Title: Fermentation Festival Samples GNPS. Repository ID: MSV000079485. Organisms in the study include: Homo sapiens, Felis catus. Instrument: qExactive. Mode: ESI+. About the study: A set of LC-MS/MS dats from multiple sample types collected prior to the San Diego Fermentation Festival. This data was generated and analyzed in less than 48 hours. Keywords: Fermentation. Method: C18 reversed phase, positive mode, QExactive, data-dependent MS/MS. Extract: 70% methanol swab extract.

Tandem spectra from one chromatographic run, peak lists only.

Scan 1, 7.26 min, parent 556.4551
[538.4445, 0.207]
[190.1068, 0.185]
[172.0965, 0.652]
[155.0700, 0.090]
[154.0862, 1.000]
[142.0862, 0.310]
[137.0596, 0.281]
[136.0752, 0.297]
[133.0864, 0.066]
[109.0652, 0.045]

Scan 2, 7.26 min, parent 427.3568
[427.3571, 0.691]
[217.1947, 0.321]
[205.1948, 0.925]
[153.0908, 0.280]
[149.1324, 0.451]
[135.1167, 0.394]
[123.1169, 0.283]
[121.1012, 0.582]
[109.1014, 1.000]
[107.0858, 0.310]

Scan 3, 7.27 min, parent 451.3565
[391.3351, 0.595]
[241.1945, 0.298]
[215.1791, 0.282]
[203.1791, 0.495]
[201.1634, 1.000]
[189.1635, 0.307]
[187.1478, 0.848]
[175.1479, 0.314]
[137.1323, 0.293]
[109.1014, 0.361]

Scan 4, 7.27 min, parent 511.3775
[203.1791, 1.000]
[201.1634, 0.627]
[189.1634, 0.512]
[187.1478, 0.591]
[175.1479, 0.795]
[161.1322, 0.330]
[147.1165, 0.397]
[133.1011, 0.412]
[119.0856, 0.315]
[109.1014, 0.345]

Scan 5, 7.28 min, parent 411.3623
[411.3620, 1.000]
[393.3513, 0.908]
[173.1323, 0.536]
[161.1322, 0.511]
[159.1167, 0.652]
[157.1009, 0.373]
[147.1167, 0.406]
[123.1169, 0.341]
[121.1012, 0.395]
[109.1014, 0.492]

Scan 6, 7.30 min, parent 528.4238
[528.4256, 0.195]
[510.4134, 0.257]
[492.4035, 0.102]
[487.3708, 0.090]
[190.1067, 0.186]
[172.0964, 0.577]
[154.0861, 1.000]
[142.0863, 0.295]
[137.0595, 0.229]
[136.0757, 0.217]

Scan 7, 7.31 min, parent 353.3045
[353.3028, 1.000]
[335.2944, 0.279]
[279.2311, 0.217]
[183.1381, 0.249]
[169.1222, 0.526]
[135.1167, 0.282]
[127.1115, 0.174]
[123.1170, 0.280]
[121.1012, 0.275]
[109.1015, 0.467]

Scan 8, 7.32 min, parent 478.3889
[443.3526, 0.402]
[425.3406, 0.267]
[415.3571, 0.526]
[401.3400, 0.130]
[397.3463, 0.880]
[275.2731, 0.214]
[163.1479, 0.138]
[153.0909, 1.000]
[135.1171, 0.199]
[109.1017, 0.146]

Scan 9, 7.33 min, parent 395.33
[213.1635, 0.279]
[199.1480, 0.301]
[173.1323, 0.370]
[159.1167, 1.000]
[147.1167, 0.583]
[145.1011, 0.913]
[133.1012, 0.580]
[109.1014, 0.359]
[107.0857, 0.270]
[105.0703, 0.303]

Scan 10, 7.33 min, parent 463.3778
[427.3569, 0.347]
[409.3461, 0.337]
[399.3625, 0.347]
[381.3511, 1.000]
[241.1946, 0.229]
[227.1794, 0.172]
[159.1168, 0.177]
[147.1165, 0.151]
[145.1010, 0.168]
[109.1014, 0.151]

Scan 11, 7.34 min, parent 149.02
[149.0232, 1.000]
[131.0491, 0.035]
[121.1012, 0.027]
[121.0285, 0.144]
[107.0857, 0.024]
[105.0338, 0.611]

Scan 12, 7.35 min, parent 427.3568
[427.3571, 1.000]
[409.3463, 0.347]
[381.3509, 0.314]
[159.1167, 0.166]
[149.1323, 0.140]
[147.1165, 0.177]
[135.1167, 0.161]
[123.1170, 0.137]
[109.1013, 0.228]
[107.0857, 0.139]

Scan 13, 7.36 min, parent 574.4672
[556.4572, 0.355]
[538.4457, 0.618]
[520.4351, 0.123]
[190.1069, 0.363]
[172.0966, 0.771]
[155.0701, 0.160]
[154.0861, 1.000]
[142.0861, 0.282]
[137.0596, 0.386]
[136.0756, 0.212]

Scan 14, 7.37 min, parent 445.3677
[427.3565, 0.589]
[409.3463, 0.457]
[399.3632, 0.251]
[381.3508, 1.000]
[241.1952, 0.255]
[159.1169, 0.259]
[147.1167, 0.574]
[145.1010, 0.339]
[135.1169, 0.246]
[109.1014, 0.374]

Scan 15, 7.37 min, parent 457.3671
[439.3566, 1.000]
[411.3616, 0.447]
[393.3511, 0.147]
[303.2313, 0.147]
[301.2158, 0.265]
[243.2104, 0.414]
[221.1531, 0.136]
[175.1481, 0.162]
[137.1324, 0.337]
[123.1170, 0.147]

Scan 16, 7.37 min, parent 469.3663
[469.3705, 0.746]
[409.3457, 0.366]
[351.3043, 0.315]
[201.1635, 0.286]
[173.1322, 0.269]
[171.1169, 0.237]
[149.1320, 0.223]
[137.1324, 1.000]
[123.1169, 0.436]
[109.1014, 0.471]

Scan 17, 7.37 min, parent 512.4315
[512.4331, 0.283]
[494.4200, 0.393]
[174.1122, 0.159]
[156.1018, 0.615]
[139.0751, 0.156]
[138.0912, 1.000]
[126.0913, 0.235]
[121.0647, 0.089]
[120.0809, 0.093]
[111.0805, 0.070]

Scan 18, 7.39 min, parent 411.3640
[411.3631, 1.000]
[393.3515, 0.665]
[239.1794, 0.205]
[161.1324, 0.305]
[159.1165, 0.417]
[157.1009, 0.266]
[147.1166, 0.249]
[145.1013, 0.223]
[123.1167, 0.232]
[109.1013, 0.377]

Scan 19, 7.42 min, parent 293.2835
[293.2841, 0.100]
[177.1637, 0.154]
[163.1478, 0.289]
[151.1116, 0.349]
[149.1323, 0.325]
[135.1167, 1.000]
[123.1168, 0.133]
[121.1012, 0.321]
[109.1014, 0.239]
[107.0858, 0.262]

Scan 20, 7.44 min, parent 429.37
[429.3703, 0.958]
[411.3618, 1.000]
[393.3504, 0.473]
[303.2673, 0.376]
[175.1117, 0.351]
[147.1167, 0.311]
[135.1167, 0.316]
[111.1171, 0.281]
[109.1015, 0.384]
[107.0858, 0.268]

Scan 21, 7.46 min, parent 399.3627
[381.3530, 1.000]
[199.1326, 0.406]
[161.1328, 0.498]
[159.1166, 0.897]
[149.1323, 0.392]
[147.1170, 0.416]
[145.1009, 0.405]
[135.1169, 0.471]
[109.1013, 0.542]
[107.0858, 0.436]

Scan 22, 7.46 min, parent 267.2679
[209.1166, 0.049]
[165.0904, 0.033]
[151.1490, 0.033]
[143.0856, 0.039]
[137.1327, 0.165]
[123.1168, 0.470]
[111.1169, 0.276]
[109.1014, 1.000]

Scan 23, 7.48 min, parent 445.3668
[427.3564, 0.897]
[409.3458, 0.679]
[391.3351, 0.423]
[287.2000, 1.000]
[269.1898, 0.547]
[251.1790, 0.474]
[145.1010, 0.429]
[121.1013, 0.412]
[109.1014, 0.539]
[107.0858, 0.529]

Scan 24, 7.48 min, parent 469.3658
[469.3656, 1.000]
[409.3461, 0.128]
[351.3045, 0.076]
[201.1634, 0.067]
[173.1324, 0.097]
[171.1164, 0.065]
[137.1324, 0.332]
[123.1170, 0.144]
[121.1013, 0.052]
[109.1015, 0.126]

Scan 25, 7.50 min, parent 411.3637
[411.3644, 1.000]
[393.3511, 0.870]
[253.1951, 0.456]
[161.1324, 0.342]
[159.1167, 0.478]
[157.1010, 0.313]
[147.1168, 0.397]
[133.1011, 0.355]
[123.1169, 0.326]
[109.1014, 0.479]

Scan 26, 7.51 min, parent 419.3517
[401.3406, 1.000]
[273.2568, 0.393]
[261.1852, 0.574]
[179.1062, 0.828]
[135.1170, 0.458]
[133.1015, 0.410]
[123.1170, 0.397]
[121.1014, 0.437]
[119.0860, 0.478]
[109.1013, 0.705]

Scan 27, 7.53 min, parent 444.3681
[267.2679, 0.085]
[143.0701, 0.631]
[137.1324, 0.047]
[125.0598, 1.000]
[123.1169, 0.086]
[115.0755, 0.076]
[113.0599, 0.040]
[111.1170, 0.073]
[109.1014, 0.160]

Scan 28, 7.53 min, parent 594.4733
[397.3822, 1.000]
[257.2261, 0.106]
[243.2102, 0.127]
[175.1482, 0.167]
[161.1322, 0.321]
[149.1322, 0.135]
[147.1166, 0.354]
[135.1167, 0.253]
[121.1013, 0.106]
[109.1015, 0.207]

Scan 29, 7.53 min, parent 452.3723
[434.3622, 1.000]
[416.3516, 0.081]
[404.3510, 0.148]
[262.2512, 0.036]
[196.1330, 0.149]
[180.1380, 0.049]
[155.1066, 0.086]
[154.1225, 0.075]
[137.0966, 0.020]

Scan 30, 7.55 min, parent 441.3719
[423.3625, 1.000]
[203.1792, 0.531]
[191.1791, 0.361]
[163.1479, 0.347]
[149.1324, 0.309]
[135.1167, 0.420]
[123.1168, 0.319]
[121.1013, 0.439]
[109.1014, 0.624]
[107.0857, 0.363]

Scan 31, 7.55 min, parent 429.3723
[429.3685, 0.671]
[411.3625, 0.934]
[393.3509, 1.000]
[253.1943, 0.401]
[159.1166, 0.362]
[157.1008, 0.429]
[147.1166, 0.399]
[135.1169, 0.343]
[109.1013, 0.495]
[107.0859, 0.341]

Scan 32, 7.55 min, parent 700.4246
[367.0663, 0.095]
[349.0555, 0.137]
[339.0709, 0.130]
[331.0444, 0.128]
[321.0600, 1.000]
[303.0493, 0.290]
[275.0547, 0.203]
[259.0592, 0.075]
[249.0390, 0.075]
[231.0647, 0.069]

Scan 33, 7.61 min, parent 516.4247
[481.3897, 0.421]
[313.2733, 1.000]
[243.1589, 0.407]
[239.2362, 0.053]
[187.1332, 0.529]
[169.1223, 0.066]
[151.1115, 0.074]
[133.1008, 0.267]
[123.1168, 0.467]
[109.1012, 0.265]

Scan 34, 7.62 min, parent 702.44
[313.0183, 0.343]
[295.0079, 1.000]
[276.9975, 0.041]
[267.0130, 0.260]
[251.0185, 0.089]
[249.0024, 0.293]
[223.0233, 0.426]
[221.0076, 0.049]
[205.0126, 0.036]
[177.0179, 0.066]

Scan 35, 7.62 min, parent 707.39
[707.3918, 1.000]
[651.3344, 0.490]
[607.3398, 0.044]
[605.3262, 0.051]
[595.2690, 0.090]
[577.2607, 0.320]
[533.2670, 0.059]
[521.1995, 0.092]
[505.2775, 0.120]
[475.1890, 0.042]

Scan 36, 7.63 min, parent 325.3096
[163.1481, 0.831]
[153.1272, 0.583]
[149.1324, 1.000]
[139.1117, 0.812]
[135.1168, 0.919]
[125.0962, 0.656]
[121.1013, 0.623]
[115.0755, 0.478]
[109.1014, 0.585]
[107.0858, 0.592]

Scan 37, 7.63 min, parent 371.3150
[147.0650, 0.338]
[129.0547, 1.000]
[111.0443, 0.852]
[101.0601, 0.552]

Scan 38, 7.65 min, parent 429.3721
[429.3716, 0.802]
[411.3618, 1.000]
[393.3511, 0.493]
[271.2051, 0.208]
[253.1947, 0.169]
[177.1272, 0.338]
[159.1168, 0.222]
[147.1167, 0.164]
[109.1014, 0.205]
[107.0858, 0.148]

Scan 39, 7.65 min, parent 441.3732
[441.3717, 0.361]
[423.3625, 1.000]
[405.3512, 0.527]
[231.2103, 0.370]
[201.1637, 0.296]
[191.1792, 0.264]
[135.1168, 0.334]
[123.1170, 0.280]
[121.1015, 0.306]
[109.1015, 0.504]

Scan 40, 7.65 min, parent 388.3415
[147.0652, 0.484]
[129.0547, 1.000]
[111.0443, 0.593]
[101.0601, 0.314]

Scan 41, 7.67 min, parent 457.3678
[457.3666, 0.307]
[423.3617, 1.000]
[405.3509, 0.571]
[311.2728, 0.455]
[161.1323, 0.380]
[135.1168, 0.402]
[123.1169, 0.320]
[121.1013, 0.597]
[109.1014, 0.696]
[107.0858, 0.453]

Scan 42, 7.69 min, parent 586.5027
[295.2265, 0.377]
[277.2159, 1.000]
[249.2204, 0.166]
[189.1121, 0.163]
[179.1430, 0.136]
[161.1324, 0.239]
[151.1117, 0.214]
[135.1167, 0.172]
[125.0964, 0.186]
[109.1014, 0.271]

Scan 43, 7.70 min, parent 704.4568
[315.0341, 0.265]
[297.0236, 1.000]
[269.0286, 0.067]
[251.0188, 0.073]
[225.0390, 0.227]
[223.0234, 0.034]
[207.0288, 0.044]
[184.0732, 0.075]
[179.0335, 0.045]

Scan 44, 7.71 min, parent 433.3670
[415.3563, 1.000]
[275.2008, 0.556]
[261.1841, 0.694]
[233.1537, 0.432]
[221.1541, 0.613]
[207.1378, 0.659]
[179.1065, 0.421]
[147.1167, 0.402]
[109.1015, 0.458]
[107.0859, 0.496]

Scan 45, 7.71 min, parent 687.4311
[315.0342, 0.196]
[297.0237, 1.000]
[269.0290, 0.115]
[251.0184, 0.131]
[225.0391, 0.341]
[223.0236, 0.048]
[207.0286, 0.089]
[179.0336, 0.090]

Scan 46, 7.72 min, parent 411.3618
[411.3628, 0.958]
[393.3512, 1.000]
[253.1945, 0.207]
[211.1481, 0.190]
[199.1479, 0.151]
[197.1321, 0.142]
[159.1167, 0.199]
[157.1011, 0.360]
[133.1010, 0.132]
[109.1015, 0.166]

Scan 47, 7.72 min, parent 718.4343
[423.2010, 0.770]
[367.1384, 0.711]
[349.1280, 0.360]
[311.0757, 0.637]
[295.1531, 0.475]
[293.0648, 0.513]
[267.0861, 0.379]
[255.0135, 0.329]
[239.0911, 1.000]
[237.0025, 0.648]

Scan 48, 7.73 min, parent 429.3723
[429.3721, 1.000]
[411.3614, 0.476]
[393.3511, 0.240]
[271.2053, 0.073]
[253.1947, 0.078]
[229.1585, 0.081]
[175.1115, 0.188]
[159.1167, 0.102]
[157.1010, 0.087]
[109.1014, 0.103]

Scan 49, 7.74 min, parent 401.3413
[401.3408, 0.585]
[383.3289, 0.188]
[275.2729, 1.000]
[243.1737, 0.183]
[177.1636, 0.215]
[163.1478, 0.317]
[149.1324, 0.201]
[135.1167, 0.773]
[121.1013, 0.271]
[109.1015, 0.206]

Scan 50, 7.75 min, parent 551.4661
[295.2267, 0.332]
[277.2159, 1.000]
[165.1274, 0.271]
[151.1116, 0.234]
[149.1321, 0.285]
[125.0960, 0.375]
[121.1012, 0.228]
[111.0807, 0.289]
[109.1015, 0.534]
[107.0857, 0.273]

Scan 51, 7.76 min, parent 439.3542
[439.3566, 1.000]
[421.3466, 0.669]
[207.1740, 0.215]
[189.1635, 0.217]
[133.1007, 0.193]
[123.1170, 0.181]
[121.1012, 0.201]
[119.0856, 0.180]
[109.1013, 0.335]
[107.0858, 0.213]

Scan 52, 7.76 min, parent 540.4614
[540.4633, 0.367]
[522.4512, 0.622]
[174.1124, 0.336]
[156.1019, 0.723]
[139.0753, 0.178]
[138.0913, 1.000]
[126.0915, 0.216]
[121.0649, 0.114]
[120.0808, 0.103]
[110.0968, 0.090]

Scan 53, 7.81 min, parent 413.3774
[413.3820, 0.342]
[395.3674, 1.000]
[213.1635, 0.387]
[173.1326, 0.414]
[161.1324, 0.337]
[159.1166, 0.892]
[145.1012, 0.378]
[133.1011, 0.396]
[109.1014, 0.418]
[105.0702, 0.325]

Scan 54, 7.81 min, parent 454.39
[436.3780, 1.000]
[418.3676, 0.087]
[406.3673, 0.147]
[282.2797, 0.022]
[264.2680, 0.036]
[210.1493, 0.025]
[196.1331, 0.125]
[180.1378, 0.026]
[155.1065, 0.084]
[154.1225, 0.063]

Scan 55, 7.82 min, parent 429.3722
[429.3722, 1.000]
[411.3613, 0.264]
[393.3514, 0.133]
[253.1942, 0.057]
[175.1115, 0.079]
[159.1168, 0.060]
[157.1012, 0.051]
[147.1169, 0.043]
[145.1010, 0.038]
[109.1015, 0.060]

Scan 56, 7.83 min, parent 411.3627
[411.3663, 1.000]
[393.3527, 0.185]
[203.1794, 0.173]
[191.1790, 0.329]
[147.1165, 0.202]
[137.1324, 0.177]
[135.1168, 0.189]
[123.1170, 0.200]
[121.1014, 0.173]
[109.1015, 0.319]

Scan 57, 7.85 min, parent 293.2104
[293.2101, 0.149]
[275.2005, 0.064]
[223.1331, 0.055]
[177.1274, 0.118]
[165.1275, 0.043]
[163.1115, 0.072]
[159.1167, 0.061]
[151.1117, 1.000]
[149.0961, 0.062]
[119.0857, 0.040]

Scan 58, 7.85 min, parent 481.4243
[463.4148, 0.876]
[463.3549, 0.504]
[445.4023, 0.607]
[167.1432, 0.691]
[149.1325, 0.611]
[135.1168, 0.353]
[133.1015, 0.335]
[121.1012, 0.608]
[109.1017, 1.000]
[107.0857, 0.532]

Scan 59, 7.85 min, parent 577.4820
[277.2157, 0.737]
[161.1327, 0.652]
[149.1326, 0.912]
[135.1167, 0.646]
[133.1011, 0.802]
[123.1168, 0.680]
[121.1012, 0.868]
[119.0857, 0.378]
[109.1012, 1.000]
[107.0857, 0.379]

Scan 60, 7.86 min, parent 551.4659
[277.2158, 0.421]
[177.1273, 1.000]
[159.1165, 0.197]
[151.1117, 0.281]
[149.1324, 0.293]
[135.1168, 0.289]
[133.1009, 0.241]
[125.0963, 0.328]
[109.1014, 0.504]
[107.0858, 0.354]

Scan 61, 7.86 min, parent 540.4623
[540.4643, 0.334]
[522.4517, 0.543]
[174.1124, 0.265]
[156.1019, 0.755]
[139.0753, 0.175]
[138.0913, 1.000]
[126.0915, 0.235]
[121.0649, 0.100]
[120.0810, 0.103]
[110.0967, 0.125]

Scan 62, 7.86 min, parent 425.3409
[425.3404, 1.000]
[407.3271, 0.067]
[267.1740, 0.076]
[173.0961, 0.068]
[171.0803, 0.226]
[159.0805, 0.076]
[123.1170, 0.066]
[121.0649, 0.119]
[109.1015, 0.119]
[107.0859, 0.061]

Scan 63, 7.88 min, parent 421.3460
[421.3481, 0.069]
[217.1586, 1.000]
[199.1480, 0.056]
[191.1793, 0.087]
[175.1481, 0.150]
[173.1324, 0.288]
[159.1166, 0.077]
[133.1009, 0.050]
[121.1014, 0.090]
[109.1015, 0.068]

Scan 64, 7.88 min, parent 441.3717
[441.3735, 0.641]
[423.3622, 0.619]
[217.1949, 0.365]
[203.1794, 0.574]
[149.1324, 0.401]
[137.1326, 0.360]
[135.1167, 0.424]
[123.1170, 0.479]
[121.1012, 0.450]
[109.1014, 1.000]

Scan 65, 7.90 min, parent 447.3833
[411.3602, 0.433]
[393.3514, 1.000]
[175.1116, 0.154]
[173.1321, 0.173]
[159.1169, 0.403]
[157.1010, 0.286]
[147.1167, 0.235]
[145.1008, 0.170]
[121.1012, 0.143]
[109.1013, 0.169]

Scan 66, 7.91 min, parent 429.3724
[429.3720, 1.000]
[411.3612, 0.873]
[393.3512, 0.680]
[253.1949, 0.245]
[175.1119, 0.239]
[159.1167, 0.268]
[157.1012, 0.303]
[147.1168, 0.238]
[135.1168, 0.221]
[109.1015, 0.355]

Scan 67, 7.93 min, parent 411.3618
[411.3617, 1.000]
[393.3511, 0.419]
[253.1947, 0.099]
[211.1479, 0.095]
[159.1167, 0.184]
[157.1011, 0.194]
[147.1166, 0.083]
[145.1011, 0.091]
[135.1167, 0.087]
[109.1014, 0.115]

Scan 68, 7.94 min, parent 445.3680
[445.3619, 0.040]
[428.3643, 1.000]
[413.3410, 0.185]
[359.3296, 0.043]
[152.0830, 0.150]
[145.1010, 0.031]
[135.1166, 0.030]
[133.1010, 0.029]
[110.0729, 0.091]
[109.1015, 0.033]

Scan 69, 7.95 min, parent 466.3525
[283.2628, 1.000]
[269.2470, 0.085]
[163.0752, 0.080]
[149.0596, 0.935]
[105.0338, 0.137]

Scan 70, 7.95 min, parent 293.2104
[293.2100, 0.753]
[275.1998, 0.461]
[223.1325, 0.707]
[187.1117, 0.238]
[163.1114, 0.848]
[151.1116, 1.000]
[149.0956, 0.365]
[149.0233, 0.228]
[123.0806, 0.235]
[119.0858, 0.250]

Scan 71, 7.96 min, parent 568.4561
[277.1797, 0.202]
[195.1015, 1.000]
[183.1015, 0.399]
[167.1067, 0.494]
[165.0909, 0.190]
[153.0906, 0.233]
[151.1119, 0.209]
[151.0759, 0.137]
[149.0960, 0.173]
[125.0963, 0.155]

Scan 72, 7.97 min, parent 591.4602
[591.4604, 1.000]
[573.4462, 0.017]
[411.3631, 0.018]
[335.2186, 0.502]
[317.2085, 0.038]
[307.1888, 0.048]
[235.1313, 0.032]
[221.1151, 0.018]
[195.0991, 0.266]
[147.1163, 0.011]

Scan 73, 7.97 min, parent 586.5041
[295.2264, 0.154]
[277.2155, 0.433]
[249.2206, 0.084]
[173.1171, 1.000]
[155.1064, 0.463]
[149.1321, 0.089]
[135.1166, 0.085]
[123.1169, 0.094]
[121.1010, 0.099]
[109.1014, 0.433]

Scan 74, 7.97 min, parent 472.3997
[295.2988, 0.029]
[143.0701, 0.601]
[137.1322, 0.054]
[125.1324, 0.026]
[125.0597, 1.000]
[123.1169, 0.088]
[115.0756, 0.082]
[113.0602, 0.033]
[111.1171, 0.059]
[109.1015, 0.153]

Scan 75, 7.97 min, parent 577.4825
[277.2154, 0.682]
[265.2525, 0.455]
[177.1273, 0.534]
[149.1326, 0.427]
[135.1166, 0.767]
[133.1010, 0.695]
[125.0961, 0.938]
[121.1014, 0.850]
[109.1016, 1.000]
[107.0857, 0.700]

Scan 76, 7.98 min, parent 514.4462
[279.2314, 0.617]
[261.2204, 0.145]
[251.2359, 0.280]
[183.1378, 1.000]
[169.1587, 0.096]
[153.1271, 0.166]
[141.1276, 0.182]
[123.1172, 0.118]
[121.1015, 0.096]
[109.1015, 0.110]

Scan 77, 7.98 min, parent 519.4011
[519.4006, 1.000]
[325.0089, 0.034]
[319.2238, 0.627]
[300.2476, 0.042]
[266.9558, 0.033]
[235.1299, 0.436]
[171.9248, 0.031]
[155.8028, 0.030]
[114.0233, 0.027]
[109.8585, 0.028]

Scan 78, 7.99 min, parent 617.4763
[617.4788, 1.000]
[393.3517, 0.027]
[337.2347, 0.090]
[335.2186, 0.601]
[333.1668, 0.255]
[321.2397, 0.030]
[319.2244, 0.076]
[195.0989, 0.418]
[175.1116, 0.027]
[107.0859, 0.027]

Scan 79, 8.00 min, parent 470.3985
[429.3722, 0.426]
[411.3615, 1.000]
[393.3509, 0.290]
[357.3147, 0.230]
[271.2053, 0.208]
[257.1894, 0.141]
[229.1585, 0.171]
[217.1584, 0.167]
[203.1429, 0.146]
[175.1115, 0.258]

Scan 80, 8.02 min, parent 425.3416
[425.3392, 1.000]
[407.3691, 0.108]
[191.1791, 0.103]
[189.1635, 0.178]
[177.1637, 0.099]
[163.1480, 0.104]
[149.1323, 0.106]
[135.1167, 0.131]
[121.1013, 0.104]
[109.1014, 0.164]

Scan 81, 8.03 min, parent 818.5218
[355.0291, 1.000]
[337.0181, 0.043]
[327.0331, 0.025]
[309.0237, 0.222]
[291.0126, 0.030]
[281.0290, 0.051]
[265.0337, 0.103]
[263.0186, 0.040]
[237.0391, 0.053]
[219.0283, 0.041]

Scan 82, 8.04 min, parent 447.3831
[447.3889, 0.166]
[429.3733, 0.299]
[411.3611, 0.761]
[393.3513, 1.000]
[199.1477, 0.144]
[189.1272, 0.141]
[175.1115, 0.159]
[159.1166, 0.194]
[157.1013, 0.300]
[109.1016, 0.152]

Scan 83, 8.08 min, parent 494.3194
[421.2287, 0.042]
[365.1670, 1.000]
[309.1044, 0.857]
[253.0419, 0.382]

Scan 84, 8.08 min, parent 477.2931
[365.1677, 0.290]
[309.1044, 0.903]
[253.0420, 1.000]
[171.1378, 0.057]
[147.1165, 0.047]

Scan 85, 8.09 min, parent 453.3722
[393.3509, 0.539]
[255.2103, 0.213]
[243.2103, 0.289]
[215.1791, 0.289]
[213.1634, 0.261]
[203.1791, 0.342]
[201.1634, 0.206]
[137.1323, 1.000]
[123.1169, 0.373]
[109.1014, 0.402]

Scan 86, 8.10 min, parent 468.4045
[195.1377, 0.346]
[177.1271, 1.000]
[159.1167, 0.376]
[149.1324, 0.333]
[135.1168, 0.460]
[133.1014, 0.109]
[121.1014, 0.073]
[121.0648, 0.140]
[107.0856, 0.137]
[101.0599, 0.077]

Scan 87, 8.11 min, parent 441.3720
[441.3719, 1.000]
[245.2259, 0.423]
[149.1324, 0.346]
[137.1324, 0.398]
[135.1167, 0.444]
[133.1011, 0.404]
[123.1169, 0.551]
[121.1012, 0.707]
[109.1014, 0.723]
[107.0857, 0.382]

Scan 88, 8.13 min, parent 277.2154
[277.2154, 0.458]
[163.1480, 0.256]
[161.1319, 0.088]
[149.1325, 0.293]
[135.1169, 0.234]
[133.1012, 0.098]
[121.1012, 1.000]
[119.0856, 0.100]
[109.1016, 0.429]
[107.0858, 0.857]

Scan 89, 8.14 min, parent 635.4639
[635.4644, 0.134]
[617.4533, 1.000]
[211.0939, 0.985]

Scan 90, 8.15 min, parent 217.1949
[217.1949, 1.000]
[161.1321, 0.345]
[155.0699, 0.182]
[147.1166, 0.321]
[133.1012, 0.261]
[123.1169, 0.182]
[121.1013, 0.796]
[119.0855, 0.175]
[109.1015, 0.394]
[107.0860, 0.246]

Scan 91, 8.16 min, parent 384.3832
[366.3729, 0.539]
[149.1324, 0.418]
[135.1166, 0.707]
[121.1016, 0.563]
[114.0916, 0.335]
[111.1171, 1.000]
[111.0807, 0.317]
[109.1015, 0.610]
[107.0860, 0.367]
[100.0762, 0.398]

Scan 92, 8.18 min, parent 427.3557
[427.3568, 0.864]
[409.3463, 1.000]
[269.1899, 0.203]
[175.1113, 0.287]
[173.0960, 0.708]
[145.1010, 0.194]
[123.1169, 0.211]
[111.1172, 0.190]
[109.1015, 0.290]
[107.0858, 0.185]

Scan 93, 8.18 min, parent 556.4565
[227.1275, 0.076]
[209.1171, 1.000]
[191.1065, 0.337]
[181.1217, 0.080]
[167.1065, 0.496]
[163.1116, 0.190]
[149.0961, 0.195]
[129.0549, 0.074]
[109.1013, 0.076]
[101.0601, 0.161]

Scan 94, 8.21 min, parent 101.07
[101.1155, 0.034]
[101.1077, 0.090]
[101.0793, 0.297]
[101.0713, 1.000]
[101.0350, 0.030]
[100.9764, 0.019]

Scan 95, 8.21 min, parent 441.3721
[441.3719, 1.000]
[271.2414, 0.353]
[149.1321, 0.339]
[137.1324, 0.421]
[135.1167, 0.470]
[133.1012, 0.351]
[123.1169, 0.535]
[121.1012, 0.715]
[109.1014, 0.727]
[107.0858, 0.407]

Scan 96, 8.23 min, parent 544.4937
[263.2364, 0.131]
[262.2524, 1.000]
[245.2262, 0.445]
[165.1267, 0.120]
[151.1115, 0.117]
[147.1172, 0.265]
[135.1168, 0.123]
[121.1013, 0.228]
[111.1170, 0.281]
[109.1012, 0.294]

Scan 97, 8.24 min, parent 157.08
[157.0837, 0.303]
[133.9748, 0.189]
[115.9643, 1.000]

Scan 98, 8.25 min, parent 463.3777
[445.3669, 0.287]
[417.3720, 0.190]
[403.3572, 0.193]
[179.0699, 0.157]
[177.0908, 1.000]
[165.0908, 0.137]
[165.0547, 0.120]
[151.0751, 0.112]
[139.0752, 0.267]
[137.0594, 0.119]

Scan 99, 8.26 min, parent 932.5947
[764.5653, 0.048]
[413.0347, 0.133]
[395.0239, 1.000]
[367.0289, 0.149]
[349.0184, 0.170]
[323.0392, 0.089]
[321.0239, 0.071]
[305.0290, 0.036]
[277.0342, 0.032]
[251.0538, 0.021]

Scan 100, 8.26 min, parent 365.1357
[365.1383, 1.000]
[259.7488, 0.052]
[203.0521, 0.285]
[185.0423, 0.123]

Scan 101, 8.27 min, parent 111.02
[106.0151, 1.000]

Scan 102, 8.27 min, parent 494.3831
[365.1668, 0.048]
[311.2936, 0.107]
[309.1045, 0.045]
[297.2783, 1.000]
[253.0423, 0.022]
[163.0751, 0.943]
[149.0596, 0.080]
[109.1015, 0.035]
[105.0338, 0.358]

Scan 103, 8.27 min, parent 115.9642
[116.1435, 1.000]
[116.1073, 0.395]
[116.0996, 0.050]
[116.0709, 0.077]
[115.9642, 0.177]

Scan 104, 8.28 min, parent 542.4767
[279.2313, 0.582]
[261.2210, 0.154]
[251.2364, 0.283]
[233.2257, 0.102]
[183.1377, 1.000]
[153.1273, 0.170]
[141.1267, 0.117]
[135.1169, 0.098]
[121.1010, 0.134]
[109.1011, 0.100]

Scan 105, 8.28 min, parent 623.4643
[623.4550, 0.720]
[411.3599, 0.027]
[395.3649, 0.141]
[211.0939, 1.000]
[145.1008, 0.030]

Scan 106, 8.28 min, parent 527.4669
[263.2368, 0.618]
[245.2260, 0.904]
[161.1319, 0.593]
[155.1430, 0.606]
[151.1120, 0.413]
[147.1170, 0.486]
[133.1011, 0.589]
[121.1012, 0.450]
[111.1170, 0.798]
[109.1014, 1.000]

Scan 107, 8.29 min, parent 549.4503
[549.4517, 1.000]
[462.9894, 0.015]
[407.2325, 0.015]
[321.2389, 0.251]
[266.1654, 0.014]
[261.2942, 0.013]
[200.1726, 0.197]
[199.1691, 0.319]

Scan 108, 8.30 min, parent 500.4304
[216.1075, 0.035]
[215.1039, 0.061]
[143.0703, 0.643]
[137.1325, 0.037]
[125.0598, 1.000]
[123.1169, 0.100]
[115.0754, 0.082]
[113.0600, 0.044]
[111.1170, 0.098]
[109.1016, 0.151]

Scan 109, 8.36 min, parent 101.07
[101.1147, 0.030]
[101.1077, 0.217]
[101.0793, 0.182]
[101.0714, 1.000]
[101.0348, 0.286]

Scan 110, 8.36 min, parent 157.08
[157.0837, 0.529]
[133.9749, 0.177]
[115.9643, 1.000]

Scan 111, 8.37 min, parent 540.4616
[211.1328, 0.497]
[193.1222, 1.000]
[175.1116, 0.827]
[157.1013, 0.235]
[151.1117, 0.181]
[147.1168, 0.298]
[133.1011, 0.649]
[129.0546, 0.255]
[113.0599, 0.414]
[101.0601, 0.499]

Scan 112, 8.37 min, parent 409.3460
[409.3457, 1.000]
[391.3369, 0.029]
[269.1895, 0.049]
[173.0960, 0.182]
[157.1011, 0.027]
[147.0803, 0.163]
[135.1169, 0.041]
[123.1166, 0.030]
[121.0651, 0.057]
[109.1014, 0.060]

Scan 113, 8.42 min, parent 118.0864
[118.0864, 1.000]
[100.1125, 0.170]

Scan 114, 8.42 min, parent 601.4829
[458.0298, 0.046]
[361.2834, 0.060]
[321.2387, 0.260]
[319.2232, 1.000]
[317.1724, 0.422]
[314.2775, 0.057]
[301.2120, 0.054]
[229.0011, 0.101]
[109.1015, 0.053]
[106.9849, 0.040]

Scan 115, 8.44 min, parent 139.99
[139.9878, 0.033]
[123.0918, 0.043]
[122.0715, 0.247]
[116.9721, 1.000]

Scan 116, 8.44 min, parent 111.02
[102.9566, 1.000]

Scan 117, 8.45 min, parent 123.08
[123.0797, 1.000]
[106.0657, 0.025]

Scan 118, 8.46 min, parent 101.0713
[101.1077, 0.337]
[101.0793, 0.173]
[101.0714, 1.000]
[101.0349, 0.398]
